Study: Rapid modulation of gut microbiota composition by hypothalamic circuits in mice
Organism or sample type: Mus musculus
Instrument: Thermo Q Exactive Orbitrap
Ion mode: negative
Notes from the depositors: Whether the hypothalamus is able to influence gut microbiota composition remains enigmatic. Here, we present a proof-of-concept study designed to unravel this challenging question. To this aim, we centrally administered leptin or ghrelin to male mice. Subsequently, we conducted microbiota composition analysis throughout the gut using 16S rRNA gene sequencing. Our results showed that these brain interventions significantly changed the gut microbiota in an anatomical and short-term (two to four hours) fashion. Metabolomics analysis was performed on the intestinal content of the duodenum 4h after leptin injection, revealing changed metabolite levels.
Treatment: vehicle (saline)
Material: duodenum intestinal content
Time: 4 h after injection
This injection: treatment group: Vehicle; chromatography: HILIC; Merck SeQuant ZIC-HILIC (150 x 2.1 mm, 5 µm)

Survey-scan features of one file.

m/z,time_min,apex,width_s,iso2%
267.021,12.00,2.2e5,10,-
358.173,12.00,1.5e5,13,-
77.029,12.00,3.9e4,23,-
113.037,12.06,5.6e5,10,-
91.028,12.06,2.7e5,16,-
217.083,12.06,2.7e5,10,-
114.021,12.06,2.6e5,19,-
173.010,12.06,2.5e5,68,-
155.000,12.06,2.3e5,58,-
201.089,12.06,2.0e5,13,-
238.994,12.06,1.1e5,13,-
308.099,12.06,1.1e5,26,-
304.078,12.06,1.0e5,23,-
78.959,12.06,5.1e4,26,-
401.292,12.06,4.6e4,68,-
313.099,12.06,3.4e4,13,-
200.018,12.11,4.1e5,16,-
68.996,12.11,3.4e5,19,-
134.019,12.11,2.6e5,16,-
222.000,12.11,2.5e5,13,-
217.008,12.11,2.2e5,10,-
149.048,12.11,1.8e5,29,-
345.178,12.11,1.2e5,13,-
196.055,12.11,1.0e5,16,-
432.210,12.11,7.2e4,19,-
236.005,12.11,4.6e4,74,-
125.002,12.11,4.5e4,23,-
164.029,12.11,4.1e4,90,-
138.032,12.11,3.9e4,39,-
505.226,12.16,4.1e5,13,-
347.157,12.16,2.0e5,16,-
246.110,12.16,1.8e5,16,-
179.057,12.16,1.5e5,51,-
90.983,12.16,1.2e5,32,-
66.010,12.16,1.1e5,90,-
289.987,12.16,8.8e4,13,-
135.046,12.16,5.2e4,23,-
185.013,12.16,4.1e4,32,-
258.916,12.16,4.0e4,35,-
91.027,12.22,3.6e5,39,-
142.983,12.22,1.1e5,35,-
182.981,12.22,1.0e5,74,-
374.168,12.22,7.2e4,16,-
174.003,12.22,6.5e4,29,-
88.005,12.22,4.9e4,29,-
302.136,12.22,4.5e4,13,-
168.982,12.22,4.1e4,32,-
156.006,12.22,3.7e4,29,-
216.099,12.27,4.5e5,13,-
218.964,12.27,2.3e5,42,-
290.136,12.27,1.4e5,10,-
540.230,12.27,1.3e5,13,-
91.023,12.27,7.6e4,32,-
403.184,12.27,4.4e4,13,-
264.934,12.27,3.7e4,19,-
158.047,12.27,3.0e4,26,-
202.084,12.33,5.5e5,10,-
128.961,12.33,3.0e5,97,-
135.972,12.33,7.9e4,90,-
418.195,12.33,7.7e4,32,-
84.010,12.33,4.3e4,32,-
435.119,12.38,1.9e5,10,-
172.959,12.38,1.3e5,45,-
83.026,12.38,1.2e5,84,-
405.251,12.38,1.1e5,19,-
92.035,12.38,5.1e4,81,-
118.905,12.38,4.9e4,29,-
475.161,12.38,4.5e4,26,-
187.099,12.38,3.7e4,81,-
84.944,12.38,3.5e4,23,-
157.052,12.38,3.0e4,29,-
281.248,12.38,2.3e4,26,-
230.034,12.43,7.9e5,13,-
203.068,12.43,1.3e5,29,-
169.052,12.43,1.2e5,87,-
358.173,12.43,9.9e4,13,-
226.997,12.43,6.5e4,39,-
257.176,12.43,5.0e4,71,-
194.925,12.43,3.7e4,39,-
119.948,12.43,3.7e4,29,-
144.993,12.43,3.6e4,29,-
135.052,12.43,3.3e4,35,-
237.062,12.43,3.1e4,35,-
188.934,12.43,2.7e4,48,-
86.000,12.49,3.4e5,97,-
526.215,12.49,2.9e5,13,-
238.068,12.49,2.2e5,13,-
243.060,12.49,1.2e5,16,-
377.168,12.49,8.9e4,10,-
188.983,12.49,8.8e4,35,-
260.050,12.49,7.6e4,16,-
82.955,12.49,7.1e4,87,-
96.010,12.49,6.8e4,84,-
391.184,12.49,5.9e4,16,-
208.935,12.49,5.6e4,32,-
177.041,12.49,5.4e4,122,-
126.021,12.49,4.6e4,81,-
82.947,12.49,4.3e4,55,-
245.947,12.49,3.6e4,29,-
159.973,12.49,3.5e4,23,-
118.017,12.49,2.9e4,29,-
140.987,12.54,4.1e5,93,-
331.126,12.54,2.9e5,10,-
300.049,12.54,1.9e5,16,-
404.179,12.54,1.8e5,13,-
254.015,12.54,1.2e5,39,-
182.983,12.54,1.2e5,42,-
152.003,12.54,8.0e4,13,-
304.115,12.54,7.9e4,16,-
514.284,12.54,7.2e4,35,-
163.041,12.54,4.0e4,81,-
151.041,12.54,2.7e4,39,-
182.923,12.54,2.4e4,52,-
242.076,12.59,7.7e5,13,-
90.981,12.59,4.2e5,39,-
233.078,12.59,1.5e5,10,-
159.067,12.59,7.7e4,29,-
118.024,12.59,5.3e4,45,-
295.228,12.59,4.6e4,64,-
141.032,12.59,4.6e4,125,-
185.057,12.59,4.5e4,39,-
118.006,12.59,3.9e4,90,-
388.184,12.59,3.7e4,19,-
162.983,12.59,2.6e4,39,-
91.028,12.65,3.6e5,29,-
303.131,12.65,1.3e5,19,-
229.938,12.65,9.1e4,52,-
109.042,12.65,5.1e4,106,-
133.010,12.65,4.5e4,26,-
124.956,12.65,3.6e4,65,-
162.078,12.65,3.0e4,36,-
71.014,12.70,1.6e5,16,-
490.215,12.70,5.9e4,13,-
282.036,12.75,7.3e5,13,-
78.958,12.75,3.3e5,16,-
246.110,12.75,3.3e5,13,-
301.017,12.75,1.4e5,16,-
451.267,12.75,1.1e5,13,-
78.957,12.75,7.2e4,13,-
152.997,12.75,7.1e4,13,-
125.001,12.75,4.7e4,35,-
135.032,12.81,7.4e5,52,-
232.094,12.81,5.0e5,13,-
487.215,12.81,3.5e5,16,-
115.005,12.81,2.1e5,122,-
187.943,12.81,1.4e5,55,-
505.226,12.81,9.7e4,19,-
350.024,12.81,9.3e4,16,-
213.125,12.81,4.3e4,71,-
140.037,12.86,5.7e4,90,-
73.030,12.86,4.4e4,128,-
192.068,12.86,4.3e4,58,-
243.171,12.86,3.9e4,35,-
194.083,12.86,3.8e4,93,-
249.942,12.86,3.5e4,58,-
190.055,12.86,3.3e4,26,-
175.026,12.92,2.7e5,36,-
260.089,12.92,5.2e4,32,-
194.104,12.92,3.9e4,48,-
173.083,12.92,3.1e4,52,-
137.047,12.92,2.7e4,45,-
301.131,12.97,2.7e5,13,-
63.993,12.97,4.8e4,77,-
283.264,12.97,3.2e4,23,-
129.033,12.97,3.2e4,32,-
131.047,13.02,6.8e5,16,-
371.267,13.02,1.5e5,35,-
333.142,13.02,1.1e5,29,-
273.070,13.02,7.9e4,16,-
157.977,13.02,6.5e4,61,-
217.992,13.02,5.1e4,39,-
174.003,13.02,4.0e4,23,-
139.005,13.02,3.9e4,81,-
153.032,13.02,3.4e4,36,-
82.947,13.02,3.1e4,36,-
361.136,13.02,3.0e4,16,-
158.058,13.08,5.4e5,321,-
276.120,13.08,4.8e5,13,-
233.078,13.08,1.9e5,16,-
339.116,13.08,1.7e5,10,-
437.252,13.08,1.6e5,16,-
235.954,13.08,1.6e5,39,-
413.179,13.08,1.5e5,19,-
306.130,13.08,1.4e5,10,-
254.015,13.08,1.3e5,39,-
182.982,13.08,9.7e4,39,-
84.010,13.08,4.1e4,48,-
178.978,13.08,3.5e4,32,-
139.053,13.08,3.5e4,32,-
162.983,13.08,3.4e4,26,-
186.935,13.08,2.5e4,23,-
197.057,13.08,2.5e4,29,-
666.163,13.08,2.5e4,23,-
363.152,13.13,1.4e5,16,-
317.147,13.13,1.2e5,10,-
248.960,13.13,7.0e4,26,-
392.125,13.13,6.5e4,13,-
136.864,13.13,5.9e4,52,-
295.089,13.13,5.9e4,29,-
321.087,13.13,5.8e4,45,-
130.959,13.13,5.2e4,36,-
258.916,13.13,4.4e4,26,-
304.236,13.13,3.9e4,35,-
182.923,13.13,3.0e4,13,-
84.944,13.13,2.7e4,13,-
96.970,13.19,4.5e5,29,-
68.996,13.19,3.7e5,61,-
129.977,13.19,2.2e5,32,-
268.078,13.19,2.2e5,19,-
182.983,13.19,1.7e5,23,-
164.958,13.19,1.5e5,26,-
232.932,13.19,1.4e5,52,-
142.976,13.19,9.8e4,32,-
102.958,13.19,8.6e4,19,-
116.930,13.19,6.9e4,32,-
208.935,13.19,6.2e4,26,-
233.931,13.19,4.7e4,48,-
132.068,13.19,4.5e4,129,-
325.239,13.19,4.4e4,138,-
181.948,13.19,3.4e4,23,-
202.084,13.24,2.4e5,16,-
124.009,13.24,2.0e5,13,-
248.922,13.24,1.4e5,32,-
434.189,13.24,1.3e5,13,-
373.210,13.24,1.2e5,16,-
235.927,13.24,1.0e5,13,-
160.843,13.24,5.1e4,26,-
103.005,13.24,5.0e4,71,-
162.840,13.24,4.8e4,16,-
107.995,13.24,4.5e4,29,-
134.001,13.24,4.2e4,131,-
269.088,13.24,4.2e4,32,-
156.068,13.24,3.9e4,71,-
210.932,13.24,3.8e4,19,-
187.862,13.24,3.0e4,26,-
245.984,13.29,8.0e5,71,-
330.142,13.29,3.6e5,10,-
90.981,13.29,3.6e5,52,-
132.869,13.29,1.8e5,45,-
182.998,13.29,1.3e5,109,-
144.925,13.29,4.2e4,29,-
165.076,13.29,2.7e4,29,-
258.038,13.35,2.7e5,10,-
417.174,13.35,9.7e4,10,-
390.163,13.35,9.5e4,13,-
491.211,13.35,6.5e4,19,-
91.027,13.40,3.8e5,26,-
255.010,13.40,7.9e4,26,-
185.058,13.40,3.9e4,32,-
280.236,13.40,2.7e4,38,-
273.020,13.45,5.7e5,22,-
370.089,13.45,4.1e5,22,-
75.527,13.45,3.1e5,13,-
292.072,13.45,3.1e5,16,-
333.059,13.45,3.1e5,13,-
319.091,13.45,2.9e5,19,-
113.056,13.45,2.6e5,318,-
627.194,13.45,1.1e5,13,-
354.073,13.45,1.0e5,16,-
294.069,13.45,9.6e4,16,-
346.127,13.45,7.0e4,16,-
403.307,13.45,5.5e4,96,-
549.174,13.45,5.0e4,13,-
242.073,13.51,2.2e5,16,-
78.958,13.51,1.6e5,13,-
386.033,13.56,8.1e5,16,9
90.982,13.56,4.0e5,13,-
135.020,13.56,7.8e4,90,-
317.010,13.56,7.3e4,16,-
119.036,13.56,7.3e4,321,-
94.012,13.56,6.1e4,115,-
172.099,13.56,5.3e4,106,-
192.067,13.56,4.9e4,19,-
453.246,13.56,4.2e4,35,-
217.120,13.56,3.7e4,80,-
213.125,13.56,3.1e4,16,-
161.058,13.61,5.3e5,13,-
606.074,13.67,7.9e5,16,-
68.996,13.67,3.4e5,22,-
232.094,13.67,2.8e5,16,-
262.104,13.67,2.6e5,13,-
71.014,13.67,1.7e5,58,-
232.932,13.67,1.2e5,61,-
303.131,13.67,1.1e5,13,-
385.257,13.67,1.0e5,10,-
454.304,13.67,7.9e4,22,-
288.084,13.67,6.6e4,19,-
194.083,13.67,4.4e4,87,-
248.922,13.72,2.1e5,55,-
175.026,13.72,2.0e5,64,-
319.126,13.72,1.3e5,19,-
229.005,13.72,9.1e4,42,-
435.236,13.72,7.5e4,16,-
174.100,13.72,2.7e4,22,-
259.105,13.77,4.5e5,16,-
218.079,13.77,4.1e5,13,-
515.320,13.77,1.1e5,13,-
346.137,13.77,5.5e4,29,-
240.911,13.77,3.1e4,48,-
91.028,13.83,3.1e5,13,-
322.045,13.83,5.5e4,19,-
96.010,13.83,5.4e4,77,-
84.010,13.83,4.6e4,51,-
249.942,13.83,3.9e4,51,-
447.184,13.83,3.6e4,26,-
137.042,13.83,2.9e4,26,-
90.981,13.88,3.8e5,26,-
68.996,13.88,3.7e5,39,-
180.974,13.88,1.5e5,58,-
182.983,13.88,1.2e5,42,-
182.981,13.88,1.0e5,61,-
142.983,13.88,8.3e4,48,-
289.115,13.88,6.5e4,23,-
82.955,13.88,4.4e4,48,-
333.142,13.88,3.7e4,42,-
84.944,13.88,2.8e4,29,-
143.073,13.88,2.7e4,29,-
91.027,13.93,2.8e5,26,-
295.089,13.93,2.2e5,10,-
254.063,13.93,1.7e5,10,-
292.115,13.93,1.7e5,19,-
248.078,13.93,7.5e4,58,-
137.026,13.93,6.4e4,58,-
91.021,13.93,6.2e4,157,-
82.947,13.93,5.2e4,58,-
220.963,13.93,3.0e4,32,-
157.052,13.93,2.5e4,19,-
534.216,13.99,1.1e5,16,-
237.950,13.99,3.0e4,23,-
182.923,13.99,2.7e4,64,-
157.013,14.04,1.2e5,55,-
187.943,14.04,1.2e5,61,-
423.236,14.04,1.1e5,13,-
433.169,14.04,1.0e5,16,-
338.183,14.04,7.9e4,23,-
417.174,14.04,6.2e4,23,-
144.993,14.04,4.6e4,55,-
385.257,14.04,4.3e4,19,-
233.930,14.04,4.2e4,55,-
308.099,14.04,3.2e4,26,-
185.013,14.04,2.6e4,29,-
90.982,14.09,3.7e5,19,-
129.977,14.09,3.3e5,55,-
399.046,14.09,2.3e5,10,-
357.251,14.09,2.3e5,16,-
235.954,14.09,2.2e5,45,-
349.137,14.09,1.6e5,16,-
172.959,14.09,8.7e4,48,-
102.958,14.09,8.2e4,51,-
138.021,14.09,8.1e4,150,-
376.147,14.09,7.8e4,23,-
116.930,14.09,7.5e4,32,-
159.973,14.09,7.4e4,42,-
164.958,14.09,7.3e4,48,-
248.960,14.09,7.0e4,48,-
113.050,14.09,6.8e4,186,-
118.905,14.09,4.6e4,35,-
163.041,14.09,4.1e4,29,-
118.006,14.09,3.5e4,26,-
125.001,14.09,3.4e4,35,-
86.000,14.15,2.7e5,61,-
169.052,14.15,1.3e5,61,-
254.015,14.15,9.5e4,55,-
157.977,14.15,8.1e4,51,-
192.034,14.15,6.9e4,61,-
107.995,14.15,6.8e4,42,-
135.972,14.15,6.7e4,55,-
258.915,14.15,6.2e4,48,-
63.993,14.15,5.3e4,55,-
181.038,14.15,4.3e4,16,-
146.925,14.15,3.9e4,51,-
153.032,14.15,3.6e4,32,-
271.228,14.15,3.0e4,19,-
62.985,14.15,2.5e4,35,-
218.079,14.20,3.5e5,16,-
91.027,14.20,3.1e5,16,-
148.045,14.20,1.8e5,19,-
214.881,14.20,6.6e4,39,-
114.991,14.20,5.5e4,48,-
126.021,14.20,5.2e4,39,-
114.057,14.20,5.1e4,74,-
88.005,14.20,4.9e4,48,-
180.901,14.20,4.8e4,19,-
237.062,14.20,3.8e4,39,-
165.031,14.20,2.6e4,71,-
182.998,14.25,1.2e5,99,-
565.049,14.25,1.0e5,19,-
229.005,14.25,9.3e4,51,-
203.937,14.25,8.1e4,55,-
189.932,14.25,8.1e4,58,-
423.275,14.25,6.7e4,23,-
299.173,14.25,5.4e4,13,-
401.292,14.25,4.9e4,77,-
90.988,14.25,4.6e4,35,-
236.953,14.25,3.5e4,22,-
159.966,14.25,2.7e4,22,-
666.164,14.25,2.6e4,29,-
112.939,14.31,3.8e5,13,-
187.862,14.31,1.4e5,39,-
162.840,14.31,1.2e5,42,-
